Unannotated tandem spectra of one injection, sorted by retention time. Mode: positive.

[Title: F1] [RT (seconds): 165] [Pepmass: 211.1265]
Mass  relative abundance
211.127  100
209.110  5
195.073  6
194.099  10
183.130  35
167.133  5
167.039  6
166.102  6
155.132  12
154.051  50
153.043  7
139.107  5
138.104  78
127.061  9
114.064  45
110.033  6
98.031  49
86.066  10
72.011  13
70.032  62
$$$$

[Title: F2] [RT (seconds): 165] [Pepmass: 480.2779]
Mass  relative abundance
480.278  5
366.213  6
365.210  20
338.217  13
337.215  50
268.152  8
253.123  5
252.120  29
244.151  5
240.156  21
211.127  11
184.133  9
183.130  65
156.062  9
155.059  100
127.061  18
120.055  7
116.044  5
86.066  5
70.032  13
$$$$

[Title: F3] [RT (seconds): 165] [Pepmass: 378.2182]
Mass  relative abundance
365.211  17
338.216  6
337.215  41
305.182  8
304.681  22
302.138  9
252.120  16
245.154  14
245.113  6
244.151  98
240.156  15
226.139  17
217.116  16
211.126  8
184.133  5
183.130  45
156.062  7
155.059  67
147.090  26
130.062  10
129.077  21
127.061  20
121.058  12
120.055  100
103.026  4
86.066  5
84.050  9
70.032  29
$$$$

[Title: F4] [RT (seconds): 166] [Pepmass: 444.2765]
Mass  relative abundance
251.124  7
245.172  14
233.112  14
229.138  9
214.138  8
211.127  14
201.087  13
200.085  100
197.110  18
196.126  9
184.061  7
183.057  68
172.087  14
171.056  9
169.112  9
166.029  40
155.059  25
143.094  9
136.051  10
132.078  16
129.077  30
127.061  12
120.054  17
110.044  14
89.041  27
86.066  38
84.013  8
70.032  15
$$$$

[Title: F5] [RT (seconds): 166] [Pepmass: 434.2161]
Mass  relative abundance
434.216  17
400.192  5
355.153  8
351.242  5
337.142  8
289.147  7
264.129  19
263.126  100
251.136  11
244.115  7
235.104  6
234.109  5
226.103  9
223.139  6
221.124  5
217.117  8
207.132  6
181.041  5
176.098  10
169.076  6
166.065  7
166.040  9
141.079  6
129.077  43
120.055  14
110.044  42
84.049  9
70.032  18
$$$$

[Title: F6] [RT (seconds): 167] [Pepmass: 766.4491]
Mass  relative abundance
766.448  58
764.435  100
764.340  14
763.446  18
763.336  23
699.337  12
568.309  20
564.311  12
511.285  17
493.275  16
479.259  12
436.250  13
422.234  12
399.253  21
286.164  16
268.151  18
254.136  13
244.150  15
244.114  12
226.103  19
197.110  18
189.068  12
183.130  13
171.056  13
169.113  19
155.059  30
129.077  33
127.061  14
$$$$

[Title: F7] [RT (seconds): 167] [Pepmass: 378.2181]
Mass  relative abundance
365.210  21
338.216  9
337.214  38
305.184  10
304.681  23
263.127  6
252.120  19
245.155  15
245.114  5
244.151  99
240.155  11
226.139  15
217.117  7
211.127  6
184.133  5
183.130  33
156.061  7
155.059  66
147.090  20
130.061  11
129.077  20
127.061  14
121.058  10
120.055  100
110.044  7
86.065  5
84.050  7
70.032  22
$$$$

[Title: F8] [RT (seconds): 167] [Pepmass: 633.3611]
Mass  relative abundance
436.250  6
399.254  9
358.208  21
357.205  98
334.130  7
311.160  6
277.142  12
268.154  6
260.147  32
249.146  20
245.113  7
217.116  8
212.130  9
211.127  60
197.110  9
189.068  11
184.133  11
183.130  100
171.056  10
169.112  11
155.059  7
147.053  65
136.051  20
130.025  14
129.077  8
120.055  7
86.066  11
70.032  13
$$$$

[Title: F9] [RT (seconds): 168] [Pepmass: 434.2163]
Mass  relative abundance
434.216  10
355.153  9
351.242  5
337.141  6
289.146  5
264.129  19
263.126  100
251.136  11
244.115  5
235.104  5
234.108  4
226.102  7
223.139  5
221.124  5
217.117  6
207.133  5
176.098  7
169.076  5
166.065  5
166.040  8
129.077  33
120.054  10
110.044  31
84.049  9
70.032  17
$$$$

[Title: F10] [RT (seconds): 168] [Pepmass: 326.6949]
Mass  relative abundance
324.218  5
310.202  9
245.118  10
244.114  100
227.087  26
213.142  24
211.127  12
197.111  16
186.148  5
185.145  49
183.130  10
169.113  56
147.053  61
130.025  32
128.082  8
116.044  4
115.060  5
86.066  26
84.013  5
72.048  17
70.032  30
$$$$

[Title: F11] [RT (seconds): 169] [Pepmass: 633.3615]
Mass  relative abundance
436.250  8
399.253  9
357.205  17
315.164  11
314.161  100
296.148  10
268.153  9
245.113  16
244.115  14
243.120  13
240.119  10
226.102  8
217.105  40
215.122  15
211.127  22
197.110  19
189.068  14
183.130  34
171.056  25
169.113  16
155.059  17
147.053  19
143.057  9
129.077  19
127.062  10
120.054  12
86.066  21
70.032  21
$$$$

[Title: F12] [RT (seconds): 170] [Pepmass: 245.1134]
Mass  relative abundance
245.113  10
217.117  9
172.092  21
155.054  7
154.051  100
153.044  12
121.058  5
120.055  55
103.026  7
98.031  7
70.032  14
$$$$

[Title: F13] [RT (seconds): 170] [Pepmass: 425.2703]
Mass  relative abundance
425.271  6
337.214  5
312.181  10
310.202  17
244.151  5
217.117  6
216.125  5
215.122  62
212.130  13
211.127  100
198.113  6
197.110  47
185.146  8
184.132  10
183.130  74
170.116  10
169.113  83
155.059  9
126.029  6
116.044  24
98.031  5
86.066  13
72.048  5
70.032  27
$$$$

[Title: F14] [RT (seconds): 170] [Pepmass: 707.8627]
Mass  relative abundance
623.809  30
623.309  54
622.810  69
496.309  50
493.244  16
492.749  25
397.238  33
357.205  25
336.148  16
279.121  18
268.152  18
261.110  44
245.113  19
244.114  46
234.116  14
233.113  100
226.102  16
213.106  31
211.127  19
189.068  25
183.130  17
171.093  21
171.055  23
169.113  14
155.060  20
147.053  37
143.094  49
70.032  23
$$$$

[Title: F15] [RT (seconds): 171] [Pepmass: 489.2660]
Mass  relative abundance
341.172  5
261.109  6
246.117  17
245.114  100
244.115  8
233.113  11
229.139  9
227.087  6
226.139  5
217.117  14
211.127  9
197.110  5
183.129  15
171.056  4
169.113  9
154.051  6
147.053  5
136.051  15
129.077  8
120.054  17
116.044  12
86.066  4
70.032  13
$$$$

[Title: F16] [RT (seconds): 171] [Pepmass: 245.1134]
Mass  relative abundance
245.113  9
217.116  8
172.091  18
155.054  7
154.051  100
153.043  12
120.055  53
103.026  8
98.031  6
70.032  17
$$$$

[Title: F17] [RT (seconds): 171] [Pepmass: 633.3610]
Mass  relative abundance
633.361  90
521.277  17
520.274  51
503.247  8
453.284  8
452.282  25
423.219  8
341.245  7
340.195  13
339.194  59
324.218  17
314.160  7
311.132  10
310.129  57
306.207  7
294.105  10
293.103  61
292.118  70
247.093  16
242.135  22
212.130  13
211.127  100
184.133  10
183.130  83
182.061  11
101.042  9
86.066  16
70.032  11
$$$$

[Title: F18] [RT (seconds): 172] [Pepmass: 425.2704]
Mass  relative abundance
425.269  5
312.181  11
310.202  16
263.126  5
217.116  5
215.122  23
212.129  13
211.127  100
198.114  8
197.110  48
184.133  11
183.130  80
170.116  10
169.113  94
155.060  9
136.051  9
129.077  6
126.030  6
120.054  14
116.044  25
110.044  5
98.031  6
86.066  18
72.048  5
70.032  30
$$$$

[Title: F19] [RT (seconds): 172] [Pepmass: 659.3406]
Mass  relative abundance
490.233  5
489.231  15
392.175  6
268.152  9
246.102  13
245.099  100
217.117  22
70.032  5
$$$$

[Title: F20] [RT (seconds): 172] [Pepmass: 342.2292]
Mass  relative abundance
243.119  33
230.142  12
230.098  6
229.139  100
215.122  44
213.070  9
211.127  5
197.110  6
185.145  10
183.130  17
133.037  4
132.076  5
102.026  7
86.066  45
72.048  6
70.032  41
$$$$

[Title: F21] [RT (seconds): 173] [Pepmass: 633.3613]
Mass  relative abundance
633.360  73
521.277  15
520.274  44
503.247  7
453.282  7
452.282  22
423.218  8
341.246  6
340.195  13
339.194  56
324.218  16
314.160  9
311.132  10
310.129  51
294.106  11
293.102  64
292.118  70
247.093  18
242.135  22
212.130  14
211.127  100
189.068  10
184.133  10
183.129  94
182.061  12
101.043  10
86.065  22
70.032  15
$$$$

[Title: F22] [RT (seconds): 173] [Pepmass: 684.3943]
Mass  relative abundance
455.281  9
427.285  6
357.213  10
356.210  46
329.172  8
244.122  14
243.119  96
231.101  12
230.098  100
215.122  18
213.070  8
185.145  6
171.056  5
86.066  9
70.032  5
$$$$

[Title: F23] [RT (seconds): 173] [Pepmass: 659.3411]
Mass  relative abundance
657.325  5
490.235  5
489.230  15
392.174  6
268.153  10
246.103  12
245.099  100
244.114  4
217.117  23
171.092  4
171.055  6
120.054  4
70.032  8
$$$$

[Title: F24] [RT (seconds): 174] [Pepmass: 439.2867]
Mass  relative abundance
327.201  15
326.198  74
230.142  15
229.139  100
211.127  15
195.094  4
183.130  22
126.029  9
98.031  7
86.066  9
70.032  18
$$$$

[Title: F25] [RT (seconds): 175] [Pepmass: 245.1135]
Mass  relative abundance
245.114  11
217.117  8
172.091  18
155.054  6
154.051  100
153.043  11
121.058  6
120.055  89
103.026  9
98.031  23
70.032  14
$$$$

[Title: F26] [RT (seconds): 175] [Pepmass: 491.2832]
Mass  relative abundance
246.117  15
245.114  100
235.129  4
229.139  25
217.117  9
169.113  6
154.051  4
136.051  14
129.077  5
120.054  16
116.044  6
70.032  10
$$$$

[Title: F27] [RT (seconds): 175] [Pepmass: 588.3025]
Mass  relative abundance
588.303  16
392.175  7
374.164  8
327.165  10
326.161  55
264.129  18
263.126  92
211.127  7
209.075  24
198.113  10
197.110  69
183.130  8
181.078  18
170.116  11
169.113  100
167.068  5
166.065  36
132.077  4
120.055  10
70.032  17
$$$$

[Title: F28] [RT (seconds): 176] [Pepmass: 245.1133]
Mass  relative abundance
245.113  10
217.117  7
172.091  16
155.054  7
154.051  100
153.043  11
121.058  6
120.055  87
103.026  9
98.031  22
70.032  13
$$$$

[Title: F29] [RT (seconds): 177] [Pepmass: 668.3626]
Mass  relative abundance
441.249  12
440.245  41
423.219  5
343.189  8
326.162  7
309.137  7
244.115  6
230.142  13
229.139  100
213.088  6
212.086  57
201.106  10
195.058  6
184.089  11
183.130  5
167.060  7
70.032  8
$$$$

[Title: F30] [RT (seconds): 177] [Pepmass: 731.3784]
Mass  relative abundance
731.379  100
729.378  11
714.383  11
674.845  12
674.346  24
673.844  26
633.310  16
441.230  18
389.178  33
371.167  10
341.172  24
326.161  19
245.110  18
244.115  19
240.119  20
227.087  61
226.139  22
217.117  9
215.105  10
197.111  17
189.068  15
171.056  16
169.112  18
155.059  11
129.078  31
116.044  38
84.049  14
70.032  12
$$$$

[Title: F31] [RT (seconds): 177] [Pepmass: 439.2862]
Mass  relative abundance
327.200  14
326.198  65
230.142  14
229.139  100
211.127  18
195.094  4
184.133  4
183.130  31
126.029  10
98.031  8
86.066  10
70.032  20
$$$$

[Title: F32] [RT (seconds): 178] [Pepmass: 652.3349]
Mass  relative abundance
652.335  19
539.249  5
442.192  12
374.200  13
280.125  18
279.122  100
261.109  10
233.113  13
212.130  5
211.127  35
183.130  24
136.051  21
70.032  9
$$$$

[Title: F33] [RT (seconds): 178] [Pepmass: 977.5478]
Mass  relative abundance
977.546  100
975.553  1
975.482  1
974.476  2
737.466  2
652.335  1
589.297  1
524.318  1
437.196  1
411.229  3
409.202  1
357.169  1
354.206  2
326.196  1
286.128  1
285.144  1
279.122  1
244.115  2
229.140  1
197.109  1
189.067  2
187.089  1
175.098  2
171.055  1
169.111  1
155.060  1
115.060  1
70.032  1
$$$$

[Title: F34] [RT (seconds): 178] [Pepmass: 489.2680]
Mass  relative abundance
428.257  24
389.211  34
371.199  12
326.162  23
264.129  17
263.125  100
261.110  18
245.112  20
240.119  15
233.112  14
229.139  39
227.087  41
226.139  52
217.116  21
209.074  12
197.111  31
183.129  18
169.113  71
155.060  14
136.051  43
129.077  63
120.055  32
116.044  87
115.060  14
102.026  14
86.066  14
84.050  34
70.032  49
$$$$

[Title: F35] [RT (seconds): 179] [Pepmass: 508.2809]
Mass  relative abundance
508.281  17
484.289  12
427.249  13
426.747  20
408.185  11
366.214  14
365.211  54
338.218  17
337.215  83
304.681  14
261.110  35
252.120  27
245.154  14
245.114  32
244.151  100
240.156  11
233.113  39
226.139  18
218.120  12
217.117  76
183.130  35
155.059  37
147.090  20
137.055  9
136.051  88
129.077  13
120.055  27
70.032  25
$$$$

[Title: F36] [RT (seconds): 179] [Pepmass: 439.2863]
Mass  relative abundance
439.286  5
327.201  14
326.197  69
324.218  8
230.142  14
229.139  100
212.130  11
211.127  75
195.094  4
184.133  11
183.130  95
126.029  10
116.044  10
98.031  8
86.066  15
70.032  23
$$$$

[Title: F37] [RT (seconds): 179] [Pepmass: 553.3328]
Mass  relative abundance
327.200  22
326.198  100
230.142  12
229.139  84
228.118  6
200.121  26
195.095  5
155.096  4
126.029  4
70.032  6
$$$$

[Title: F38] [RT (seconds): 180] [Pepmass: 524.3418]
Mass  relative abundance
312.181  16
310.202  18
263.126  7
261.110  4
245.114  4
233.113  7
217.116  6
215.122  11
213.142  22
211.127  8
198.112  10
197.110  73
185.145  21
183.130  7
170.116  12
169.113  100
155.059  6
136.051  9
129.078  4
120.054  6
116.044  17
86.066  9
70.032  16
$$$$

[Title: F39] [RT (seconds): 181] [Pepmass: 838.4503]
Mass  relative abundance
838.450  73
741.396  6
610.341  11
609.339  26
596.329  7
595.328  32
594.324  100
581.343  9
577.299  8
474.217  6
440.246  7
439.287  8
399.195  7
366.214  13
365.210  66
338.218  11
337.214  63
252.121  15
245.115  13
244.114  7
230.098  32
229.139  9
217.117  7
211.126  8
183.130  15
171.055  6
155.060  10
70.031  6
$$$$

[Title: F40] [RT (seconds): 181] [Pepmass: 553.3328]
Mass  relative abundance
327.200  20
326.198  100
247.096  7
230.142  11
229.139  87
228.118  5
211.126  6
201.106  5
200.121  19
195.094  4
183.130  6
86.066  5
70.031  7
$$$$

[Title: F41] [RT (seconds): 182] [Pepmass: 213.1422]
Mass  relative abundance
213.143  7
211.127  5
195.075  5
185.146  12
168.117  20
154.050  5
141.122  7
140.119  100
126.066  4
114.064  20
113.008  10
100.047  10
98.067  6
98.032  4
86.065  18
84.050  13
72.047  37
72.011  8
$$$$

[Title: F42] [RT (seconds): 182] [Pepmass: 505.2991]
Mass  relative abundance
337.214  7
249.145  13
244.151  8
230.142  14
229.139  100
217.117  7
183.130  11
155.059  8
136.051  44
120.054  4
86.066  7
70.032  17
$$$$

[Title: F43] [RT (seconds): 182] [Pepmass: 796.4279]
Mass  relative abundance
796.427  8
522.280  6
521.277  31
520.274  100
503.250  5
502.263  6
423.219  5
374.201  8
357.205  4
340.196  10
339.194  54
311.132  8
310.129  46
294.105  5
293.102  33
292.118  37
277.142  14
254.136  4
249.145  13
247.093  5
242.135  8
211.127  28
184.133  4
183.130  34
136.051  7
101.042  4
70.032  5
$$$$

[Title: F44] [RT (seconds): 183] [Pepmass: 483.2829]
Mass  relative abundance
426.268  5
409.240  9
391.226  9
312.180  6
308.187  14
294.169  6
229.137  5
216.125  14
215.122  100
211.127  21
195.095  4
183.130  23
169.113  5
155.059  4
129.077  6
126.028  4
120.055  6
86.065  9
70.032  19
$$$$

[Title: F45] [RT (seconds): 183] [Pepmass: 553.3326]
Mass  relative abundance
360.183  96
327.201  15
326.198  74
263.126  100
230.142  8
229.139  60
200.121  12
199.126  5
195.094  8
171.128  8
167.097  4
126.029  8
70.032  11
$$$$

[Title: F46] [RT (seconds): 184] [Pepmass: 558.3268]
Mass  relative abundance
361.186  27
360.183  100
264.129  19
263.126  99
199.126  5
195.094  6
171.129  8
126.029  6
70.032  8
$$$$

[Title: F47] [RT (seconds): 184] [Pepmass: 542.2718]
Mass  relative abundance
519.757  5
519.257  8
510.252  5
405.174  12
341.173  9
326.161  12
311.147  5
264.128  18
263.125  100
261.110  5
245.114  7
240.120  6
226.139  15
217.117  10
215.122  16
209.075  6
200.121  9
197.110  17
195.095  5
181.077  8
169.113  31
166.065  11
136.052  15
129.077  15
120.055  11
84.050  10
70.032  22
$$$$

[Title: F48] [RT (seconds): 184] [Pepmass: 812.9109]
Mass  relative abundance
812.911  100
781.413  8
780.912  6
714.384  5
682.847  4
682.345  10
681.844  11
649.304  8
588.301  9
405.174  10
392.173  6
374.163  6
341.173  7
326.162  11
264.129  17
263.126  96
244.115  7
226.139  5
209.075  5
197.111  7
169.113  8
166.065  13
129.077  6
70.032  5
$$$$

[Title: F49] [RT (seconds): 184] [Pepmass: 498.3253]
Mass  relative abundance
367.226  5
339.229  9
269.156  5
268.152  28
240.156  20
231.154  5
215.122  5
211.127  5
183.129  10
169.113  4
156.062  10
155.059  100
136.051  6
128.064  4
127.061  49
86.066  6
70.032  7
$$$$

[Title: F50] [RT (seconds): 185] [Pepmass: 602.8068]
Mass  relative abundance
489.266  40
376.162  38
337.215  25
326.197  20
326.161  25
263.125  72
245.113  55
244.150  26
244.114  19
229.086  21
227.087  100
226.139  54
226.102  19
217.117  65
211.127  30
201.088  20
197.110  24
187.088  25
183.130  35
181.077  21
169.112  37
159.091  41
136.051  78
129.077  25
120.054  38
116.044  91
104.025  30
70.032  41
$$$$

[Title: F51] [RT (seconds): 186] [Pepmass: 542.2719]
Mass  relative abundance
519.758  6
519.257  7
405.174  12
341.173  9
326.161  13
311.148  5
264.128  20
263.125  100
261.110  5
245.114  7
240.120  6
226.139  16
217.117  10
215.122  17
211.127  5
209.075  6
200.121  7
197.110  17
195.094  5
183.130  6
181.077  8
169.112  33
166.065  10
136.051  15
129.077  14
120.054  12
84.049  11
70.032  25
$$$$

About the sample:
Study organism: Skin microbe isolates
Acquired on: impact HD
Preparation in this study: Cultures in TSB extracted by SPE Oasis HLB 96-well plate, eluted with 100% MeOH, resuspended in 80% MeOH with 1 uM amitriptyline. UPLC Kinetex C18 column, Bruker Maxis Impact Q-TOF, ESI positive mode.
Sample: setting: human skin isolate; medium: TSB; material: culture extract of skin isolate; extract: SPE HLB, 100% MeOH elution
Title: Human Skin Microbiome Isolates
Accession: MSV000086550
